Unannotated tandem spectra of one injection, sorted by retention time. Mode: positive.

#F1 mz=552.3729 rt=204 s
mz = [110.0291,150.0571,182.0902,183.1205,211.1190,227.0906,229.1316,230.1345,324.2132,552.3721]
int = [181,139,127,411,514,121,999,114,141,112]

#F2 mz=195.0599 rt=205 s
mz = [83.0124,108.9983,110.0294,123.0038,138.0301,139.0322,195.0603]
int = [60,33,224,111,999,68,307]

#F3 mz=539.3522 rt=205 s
mz = [86.0492,199.1535,268.1463,296.1436,381.2389,382.2402,409.2359,536.2465,537.2302,537.2590]
int = [999,131,219,366,300,103,374,93,101,97]

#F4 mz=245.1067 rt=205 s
mz = [121.0361,135.0549,176.0399,201.0759,213.0764,215.0565,229.0735,230.0817,243.0909,245.1067]
int = [84,361,78,84,106,113,999,450,78,626]

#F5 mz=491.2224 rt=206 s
mz = [147.0092,158.0848,207.0878,219.1254,293.1364,311.1479,329.1606,330.1635,488.2082,489.2044]
int = [449,165,136,479,188,246,999,284,171,211]

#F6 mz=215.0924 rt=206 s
mz = [105.0263,109.0355,111.0136,137.0341,144.0443,145.0377,146.0246,172.0473,200.0447,215.0927]
int = [999,367,787,295,243,231,264,531,269,490]

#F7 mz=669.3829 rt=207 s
mz = [86.0491,199.1544,245.1645,284.1062,312.1029,397.1991,398.2022,425.1952,426.1977,538.2823]
int = [935,144,267,186,719,999,218,982,178,196]

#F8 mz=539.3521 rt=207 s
mz = [86.0493,199.1539,268.1475,296.1433,381.2395,409.2364,410.2399,536.2288,536.3237,537.2222]
int = [999,185,217,530,506,450,121,125,299,172]

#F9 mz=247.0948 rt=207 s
mz = [121.0367,135.0549,160.0430,175.0552,201.0768,202.0950,215.0571,229.0737,230.0830,245.1056]
int = [246,539,205,219,376,220,258,999,363,671]

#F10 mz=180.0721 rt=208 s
mz = [110.0200,111.0122,118.0252,119.0333,133.0145,146.0249,147.0331,148.0366,162.0587,180.0734]
int = [118,106,200,107,601,332,999,112,522,252]

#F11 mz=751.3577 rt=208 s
mz = [110.0287,120.0406,184.0792,229.1326,748.2931,748.3619,748.4440,749.3275,749.3890,751.3589]
int = [48,51,40,67,98,109,93,130,137,999]

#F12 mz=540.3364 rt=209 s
mz = [86.0493,155.0485,183.0473,199.1538,227.1525,245.1648,268.1463,296.1444,381.2393,409.2357]
int = [999,76,73,157,72,340,158,284,123,99]

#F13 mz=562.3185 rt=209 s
mz = [318.1263,336.1404,337.1409,403.2225,431.2173,449.2303,450.2345,451.2353,560.2276,562.3196]
int = [34,184,38,75,28,565,131,25,43,999]

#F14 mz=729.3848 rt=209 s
mz = [86.0489,120.0412,245.0918,246.0928,358.1881,372.1795,726.2924,726.3498,727.3089,727.3698]
int = [89,271,999,127,54,165,110,103,97,103]

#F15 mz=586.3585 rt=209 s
mz = [86.0496,120.0409,183.1201,211.1188,217.1090,229.1307,245.1068,358.2013,584.2368,586.3599]
int = [162,238,389,434,556,999,914,477,193,237]

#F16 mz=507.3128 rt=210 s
mz = [86.0495,158.0848,233.1436,235.1219,394.2250,504.2048,505.2281,505.2931,505.3335,507.3126]
int = [209,377,291,999,216,289,345,208,442,760]

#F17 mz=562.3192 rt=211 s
mz = [207.0875,227.0910,245.0925,336.1388,358.1855,449.2315,450.2349,560.2269,560.2927,562.3231]
int = [580,136,431,198,157,637,158,199,101,999]

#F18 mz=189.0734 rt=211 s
mz = [117.0174,118.0239,121.0371,144.0458,145.0417,146.0475,147.0339,159.0583,160.0450,189.0740]
int = [341,347,565,332,411,317,273,371,343,999]

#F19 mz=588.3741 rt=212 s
mz = [120.0415,183.1197,211.1196,217.1087,229.1323,245.1073,358.2014,585.2653,586.2518,588.3760]
int = [207,194,204,660,310,999,501,200,222,139]

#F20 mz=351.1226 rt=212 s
mz = [119.0100,147.0092,217.0685,240.0798,248.1195,280.1166,325.1369,349.1434,349.1778,351.1256]
int = [206,999,119,110,161,291,111,269,159,174]

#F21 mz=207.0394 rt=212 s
mz = [79.0051,91.0087,107.0074,119.0098,133.0282,135.0075,161.0284,164.0162,165.0224,207.0399]
int = [201,137,180,999,749,420,984,333,304,988]

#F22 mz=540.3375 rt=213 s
mz = [86.0495,155.0480,199.1548,245.1647,268.1482,296.1446,381.2412,409.2354,538.2294,538.2841]
int = [999,100,163,276,145,302,122,107,162,93]

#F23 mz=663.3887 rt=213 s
mz = [166.0917,183.1202,194.0903,228.1474,313.1776,408.2207,568.3464,660.3011,661.2974,663.3890]
int = [109,55,115,58,62,60,47,50,56,999]

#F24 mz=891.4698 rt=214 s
mz = [120.0399,227.0799,372.1805,390.1578,407.1852,408.1702,409.1753,485.2695,889.5472,891.4623]
int = [187,361,215,187,509,999,218,188,921,241]

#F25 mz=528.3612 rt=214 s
mz = [154.0892,155.0921,171.1185,172.1212,282.1296,305.2080,306.1908,323.2197,341.2315,526.2069]
int = [927,80,999,107,64,68,67,196,265,57]

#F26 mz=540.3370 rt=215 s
mz = [86.0488,140.1075,199.1527,207.0870,245.1640,268.1476,296.1428,381.2379,409.2355,538.2096]
int = [999,243,150,231,241,161,405,275,176,165]

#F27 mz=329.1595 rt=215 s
mz = [123.0049,137.0232,161.0282,235.0878,237.1043,249.1056,267.1181,275.1244,293.1368,329.1605]
int = [138,298,131,101,99,105,117,93,179,999]

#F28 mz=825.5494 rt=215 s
mz = [183.1203,211.1184,310.1988,393.2404,411.2521,492.3115,510.3260,581.3661,694.4521,825.5492]
int = [463,812,703,652,627,467,407,981,468,999]

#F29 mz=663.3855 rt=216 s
mz = [86.0493,166.0913,183.1205,228.1463,338.1931,451.2854,660.2833,661.2762,661.3422,663.3879]
int = [236,169,158,217,235,350,231,226,178,999]

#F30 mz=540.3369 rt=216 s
mz = [86.0492,155.0486,199.1539,207.0861,227.1525,245.1643,268.1481,296.1439,381.2394,409.2361]
int = [999,66,144,132,72,418,138,208,113,76]

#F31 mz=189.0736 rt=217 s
mz = [107.0180,130.0265,131.0240,132.0301,145.0410,146.0246,146.0487,147.0323,147.0558,189.0744]
int = [989,211,379,318,999,260,989,196,396,606]

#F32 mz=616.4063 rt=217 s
mz = [98.0522,215.1295,227.1305,245.1432,271.1245,273.1423,386.2339,387.2376,485.3061,616.4067]
int = [999,369,205,689,372,629,618,168,256,591]

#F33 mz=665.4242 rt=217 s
mz = [86.0492,116.0303,215.1142,310.1971,338.1943,339.1966,423.2887,451.2852,452.2879,550.3575]
int = [747,177,193,252,888,193,545,999,268,231]

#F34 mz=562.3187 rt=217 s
mz = [120.0421,136.0393,197.1023,226.0949,336.1396,449.2302,559.2491,560.2354,560.2766,562.3206]
int = [113,99,116,162,158,540,147,252,285,999]

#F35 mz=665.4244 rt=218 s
mz = [86.0490,116.0303,215.1149,229.1311,310.1971,338.1948,423.2888,451.2853,452.2882,663.3899]
int = [989,255,245,215,359,991,543,999,265,261]

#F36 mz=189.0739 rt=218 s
mz = [107.0183,121.0363,131.0228,132.0299,145.0408,146.0247,146.0488,147.0312,147.0574,189.0744]
int = [270,229,175,231,999,202,780,185,401,723]

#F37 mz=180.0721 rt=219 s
mz = [118.0254,120.0043,124.0370,133.0154,134.0223,146.0250,147.0331,148.0364,162.0600,180.0733]
int = [137,161,95,301,105,221,999,128,553,338]

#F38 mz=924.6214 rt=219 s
mz = [310.1975,409.2740,492.3140,510.3260,591.3876,609.3984,680.4388,681.4406,793.5244,924.6218]
int = [427,255,265,381,241,278,544,208,332,999]

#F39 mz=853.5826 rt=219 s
mz = [211.1549,239.1532,338.2302,439.2854,520.3461,538.3583,609.3972,610.3998,722.4861,853.5829]
int = [309,349,450,577,377,594,999,333,375,663]

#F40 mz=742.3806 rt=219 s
mz = [86.0490,316.1722,338.1952,359.1594,405.1669,518.2590,739.2932,740.3223,740.3833,742.3837]
int = [572,280,999,924,482,405,275,400,391,413]

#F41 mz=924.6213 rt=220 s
mz = [310.1975,409.2735,492.3137,510.3250,591.3849,609.3993,680.4371,681.4407,793.5234,924.6216]
int = [519,310,273,399,247,341,587,223,325,999]

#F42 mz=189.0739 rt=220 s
mz = [95.0043,107.0177,118.0253,131.0230,132.0310,145.0408,146.0484,147.0555,159.0605,189.0748]
int = [127,148,141,120,233,999,968,348,108,596]

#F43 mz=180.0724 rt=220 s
mz = [105.0255,109.0115,133.0152,134.0228,146.0242,147.0334,148.0370,149.0478,162.0596,180.0726]
int = [146,145,327,250,171,999,142,160,639,224]

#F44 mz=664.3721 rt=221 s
mz = [86.0488,166.0915,194.0908,229.1329,338.1939,408.2192,423.2887,451.2855,551.2832,664.3739]
int = [174,121,159,174,230,77,118,223,79,999]

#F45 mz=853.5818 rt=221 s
mz = [237.1379,338.2292,439.2839,520.3467,538.3591,609.3972,722.4883,850.4808,851.4866,853.5829]
int = [585,716,634,522,782,999,519,566,395,900]

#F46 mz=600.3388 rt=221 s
mz = [86.0493,120.0413,231.1273,259.1232,372.1791,418.1930,436.2033,597.2520,598.2520,598.3207]
int = [357,999,252,326,319,387,369,318,384,280]

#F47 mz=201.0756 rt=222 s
mz = [91.0082,98.9301,118.0251,119.0269,130.0276,144.0483,159.0370,172.0449,186.0524,201.0756]
int = [840,158,999,286,243,145,154,355,211,922]

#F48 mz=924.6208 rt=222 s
mz = [310.1983,409.2735,492.3157,510.3248,591.3876,609.3962,680.4379,681.4380,793.5228,924.6231]
int = [587,289,237,291,273,360,578,211,288,999]

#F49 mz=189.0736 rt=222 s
mz = [95.0062,118.0264,130.0283,131.0232,132.0333,144.0444,145.0405,146.0488,147.0558,189.0735]
int = [222,226,238,395,275,268,999,765,577,869]

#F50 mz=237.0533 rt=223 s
mz = [105.0271,112.9824,127.0013,136.0769,148.0778,150.0452,155.0004,194.0901,206.0799,235.1228]
int = [120,270,306,135,276,623,999,155,508,212]

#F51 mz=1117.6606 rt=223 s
mz = [489.3026,590.3557,689.4265,760.4658,761.4726,873.5571,874.5583,1114.5780,1115.5922,1117.6642]
int = [72,71,89,182,81,141,65,81,92,999]

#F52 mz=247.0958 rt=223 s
mz = [124.0373,136.0390,138.0555,158.0618,160.0424,164.0387,165.0409,174.0600,200.0795,228.0796]
int = [270,381,198,197,317,999,203,391,248,201]

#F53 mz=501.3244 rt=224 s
mz = [86.0490,157.1007,158.0851,185.1009,186.0839,187.0865,245.1644,257.1294,498.2072,499.2265]
int = [329,293,999,110,977,136,188,538,102,107]

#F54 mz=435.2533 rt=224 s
mz = [116.0300,151.0897,179.0878,207.0871,208.0900,222.0857,229.1309,292.1849,335.1820,336.1833]
int = [59,301,111,999,130,60,52,63,227,40]

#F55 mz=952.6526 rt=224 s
mz = [100.0689,338.2315,437.3066,538.3575,619.4189,637.4308,708.4694,709.4697,821.5557,952.6562]
int = [317,317,531,524,371,515,999,443,599,899]

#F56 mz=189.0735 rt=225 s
mz = [91.0080,115.0143,132.0338,145.0408,146.0482,147.0341,147.0570,149.0259,161.0751,189.0742]
int = [284,373,250,706,442,210,324,198,206,999]

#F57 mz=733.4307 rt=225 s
mz = [148.0423,233.1421,235.1216,261.1406,263.1215,730.2766,731.2838,731.3226,731.3913,733.4330]
int = [81,265,154,124,82,83,91,98,92,999]

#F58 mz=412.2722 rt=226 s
mz = [70.0141,86.0489,154.0895,155.0937,182.0889,183.0906,195.0613,410.1574,410.1843,410.2271]
int = [186,57,999,65,664,76,61,113,98,63]

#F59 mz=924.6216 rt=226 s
mz = [310.1971,377.1709,409.2735,492.3136,510.3234,591.3868,609.3972,680.4380,793.5255,924.6212]
int = [355,199,198,197,303,188,229,312,233,999]

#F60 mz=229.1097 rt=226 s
mz = [105.0274,125.0327,161.0394,172.0474,182.0678,183.0683,202.0571,210.0660,227.0955,229.1119]
int = [999,850,247,264,820,246,239,555,275,575]

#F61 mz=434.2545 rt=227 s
mz = [151.0884,165.0692,179.0880,193.0707,207.0864,222.0868,335.1805,336.1841,432.1834,434.2548]
int = [172,123,126,146,549,248,999,208,165,582]

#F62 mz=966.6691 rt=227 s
mz = [114.0869,451.3203,552.3754,651.4459,722.4850,723.4874,835.5717,964.4485,964.5162,966.6700]
int = [999,149,124,164,333,104,222,116,153,325]

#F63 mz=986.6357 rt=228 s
mz = [180.0717,293.1677,392.2461,442.2857,493.2962,555.3714,663.4077,983.5122,984.5209,986.6367]
int = [26,20,22,22,30,27,26,22,21,999]

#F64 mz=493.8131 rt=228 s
mz = [86.0491,128.1049,152.0733,180.0714,195.0592,245.1653,293.1667,491.2056,492.1986,492.2736]
int = [999,818,318,597,377,502,342,758,864,447]

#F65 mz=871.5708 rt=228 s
mz = [213.1344,320.1462,326.2293,327.2323,340.2467,433.2390,439.3207,440.3253,552.4099,553.4120]
int = [298,534,816,183,177,160,999,272,500,176]

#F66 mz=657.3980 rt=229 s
mz = [183.1199,211.1177,217.1066,228.1461,281.1313,283.1468,654.2496,654.2980,655.2692,655.3731]
int = [643,396,304,999,350,506,265,351,428,262]

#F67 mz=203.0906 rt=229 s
mz = [121.0366,122.0429,145.0409,146.0494,147.0337,159.0589,160.0439,160.0670,161.0743,203.0913]
int = [999,156,374,315,158,684,153,328,270,540]

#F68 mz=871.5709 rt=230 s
mz = [213.1348,320.1462,326.2299,327.2334,340.2468,433.2371,439.3217,440.3229,552.4114,553.4142]
int = [350,613,849,175,168,174,999,262,493,169]

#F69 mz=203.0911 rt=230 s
mz = [121.0363,122.0431,145.0410,146.0490,147.0323,159.0593,160.0431,160.0660,161.0746,203.0920]
int = [999,178,453,286,149,730,154,562,321,583]

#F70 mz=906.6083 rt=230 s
mz = [211.1196,310.1970,390.2293,393.2406,409.2718,492.3138,591.3852,661.3937,662.4172,906.6104]
int = [320,768,326,699,356,999,588,474,367,835]

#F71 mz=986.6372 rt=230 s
mz = [138.0921,140.1067,442.2859,555.3754,668.4621,669.4526,983.5106,984.4677,984.5390,986.6368]
int = [31,34,31,52,53,30,50,64,56,999]

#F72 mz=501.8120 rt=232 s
mz = [80.9850,86.0491,132.0642,152.0748,180.0724,245.1649,499.2206,499.2529,500.1926,500.2420]
int = [255,999,462,283,398,347,369,305,446,413]

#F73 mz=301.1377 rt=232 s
mz = [105.0273,111.0507,137.0316,138.0427,146.0614,153.0687,154.0723,229.1459,257.1443,301.1389]
int = [139,148,86,139,125,999,89,137,129,170]

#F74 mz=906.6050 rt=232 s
mz = [211.1178,292.1850,310.1972,393.2399,491.2821,492.3141,591.3864,661.3987,662.4223,906.6115]
int = [176,375,294,219,164,426,243,191,194,999]

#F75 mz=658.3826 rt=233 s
mz = [70.0133,86.0490,120.0419,217.1089,228.1478,229.1323,283.1479,655.2784,656.2415,656.2885]
int = [185,187,154,196,175,999,437,156,171,146]

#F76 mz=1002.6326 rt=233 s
mz = [390.2294,489.3041,572.3408,590.3546,671.4177,689.4264,760.4648,761.4692,873.5532,1002.6334]
int = [40,55,36,50,45,38,97,40,36,999]

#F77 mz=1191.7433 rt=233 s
mz = [310.1966,492.3104,510.3270,591.3894,609.3973,680.4363,793.5244,794.5248,906.6129,1191.7448]
int = [236,163,210,188,286,517,345,159,203,999]

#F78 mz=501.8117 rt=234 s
mz = [86.0492,132.0643,157.1007,180.0723,239.1167,245.1653,392.2060,499.2240,500.1808,500.2420]
int = [999,383,258,290,296,466,721,625,560,372]

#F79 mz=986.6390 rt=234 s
mz = [86.0494,201.0960,229.1312,555.3752,983.3949,983.5051,983.5884,984.3967,984.5295,986.6377]
int = [27,22,22,24,23,71,36,22,51,999]

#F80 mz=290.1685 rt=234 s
mz = [80.9853,150.0207,204.0505,244.1130,247.1102,248.1183,249.1237,288.1094,288.1447,290.1688]
int = [147,101,118,101,126,999,133,126,200,379]

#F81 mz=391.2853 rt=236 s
mz = [95.9997,97.0562,107.0429,125.0582,135.0438,142.0865,152.0734,153.0575,170.0872,391.2863]
int = [999,75,117,112,75,140,72,81,174,937]

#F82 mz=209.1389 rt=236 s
mz = [83.0112,111.0133,124.0244,139.0502,140.0536,151.0523,153.0686,165.0717,180.0974,209.1387]
int = [88,663,339,999,137,155,486,91,81,275]

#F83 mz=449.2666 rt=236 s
mz = [86.0487,120.0421,137.0231,188.0433,221.1040,259.0853,447.1612,447.1926,447.2502,449.2641]
int = [130,159,134,132,281,132,189,236,146,999]

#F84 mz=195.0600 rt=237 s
mz = [83.0123,108.9981,110.0294,123.0037,138.0300,139.0329,195.0602]
int = [58,30,207,127,999,77,302]

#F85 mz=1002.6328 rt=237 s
mz = [390.2314,489.3015,572.3450,590.3539,671.4114,689.4260,760.4621,761.4693,873.5507,1002.6334]
int = [27,38,20,41,23,23,69,28,26,999]

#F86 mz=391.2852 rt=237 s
mz = [95.9996,107.0440,109.0589,125.0576,152.0725,153.0916,170.0873,279.2141,389.1409,391.2864]
int = [999,103,84,120,82,99,119,94,106,943]

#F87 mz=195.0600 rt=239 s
mz = [83.0126,108.9973,110.0295,123.0036,134.0222,138.0299,139.0332,195.0602]
int = [49,29,206,115,23,999,70,299]

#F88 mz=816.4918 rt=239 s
mz = [86.0493,136.0390,245.1651,338.1942,473.2708,501.2671,502.2712,572.3067,573.3101,685.3948]
int = [136,999,131,494,329,943,276,777,266,116]

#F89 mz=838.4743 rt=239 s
mz = [86.0495,501.2656,612.3047,725.3861,726.3890,835.4188,835.5163,835.5767,836.4130,838.4748]
int = [16,13,13,103,38,17,23,14,17,999]

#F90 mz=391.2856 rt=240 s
mz = [95.9997,97.0032,109.0588,127.0741,135.0800,153.0939,170.1228,202.0986,279.2156,391.2863]
int = [999,68,72,160,101,109,118,58,91,920]

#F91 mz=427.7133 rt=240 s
mz = [86.0490,95.9989,195.0589,348.1641,348.6668,371.1685,425.1648,425.2041,426.1797,427.7130]
int = [999,509,363,409,392,729,565,399,956,579]

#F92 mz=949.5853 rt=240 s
mz = [86.0485,114.0864,263.1564,320.1460,338.1930,630.4221,631.4212,946.5359,947.5671,949.5840]
int = [35,28,46,26,22,67,26,22,115,999]

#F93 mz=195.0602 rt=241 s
mz = [83.0125,108.9976,110.0299,123.0037,138.0301,139.0330,195.0606]
int = [35,37,228,108,999,75,335]

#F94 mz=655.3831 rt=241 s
mz = [70.0138,183.1202,211.1194,228.1475,229.1504,281.1320,282.1349,428.2104,429.2150,525.2679]
int = [164,599,290,836,121,999,154,275,81,74]

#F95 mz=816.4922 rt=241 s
mz = [86.0492,136.0390,245.1641,338.1948,473.2715,501.2677,502.2708,572.3073,573.3115,685.3962]
int = [185,999,133,501,316,850,253,777,244,136]

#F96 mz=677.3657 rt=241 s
mz = [86.0484,120.0407,207.0871,422.1980,494.2692,495.2716,632.3410,674.3733,675.3222,677.3661]
int = [15,13,25,25,132,46,15,13,17,999]

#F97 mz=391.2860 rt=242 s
mz = [95.9995,97.0036,135.0785,139.0396,156.0679,170.1215,279.2128,389.1400,389.1740,391.2863]
int = [999,66,69,86,66,52,57,68,52,731]

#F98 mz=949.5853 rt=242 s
mz = [263.1552,291.1528,309.2015,320.1448,521.2922,522.2934,630.4243,631.4255,947.5643,949.5854]
int = [52,27,20,19,50,20,64,25,33,999]

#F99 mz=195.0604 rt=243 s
mz = [83.0127,108.9976,110.0298,123.0039,138.0302,139.0331,195.0608]
int = [47,28,215,134,999,59,315]

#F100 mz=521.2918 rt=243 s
mz = [86.0492,195.0602,207.0884,208.0697,295.1104,296.1128,362.1928,408.2023,409.2050,521.2928]
int = [46,51,39,42,452,57,116,999,212,985]

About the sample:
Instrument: impact HD
Run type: medium control
Extract: 50% methanol in water
Material: ground coffee culture extract
Time: day 2
Dataset: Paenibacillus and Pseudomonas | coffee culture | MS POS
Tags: Coffee, Microbial culture
MassIVE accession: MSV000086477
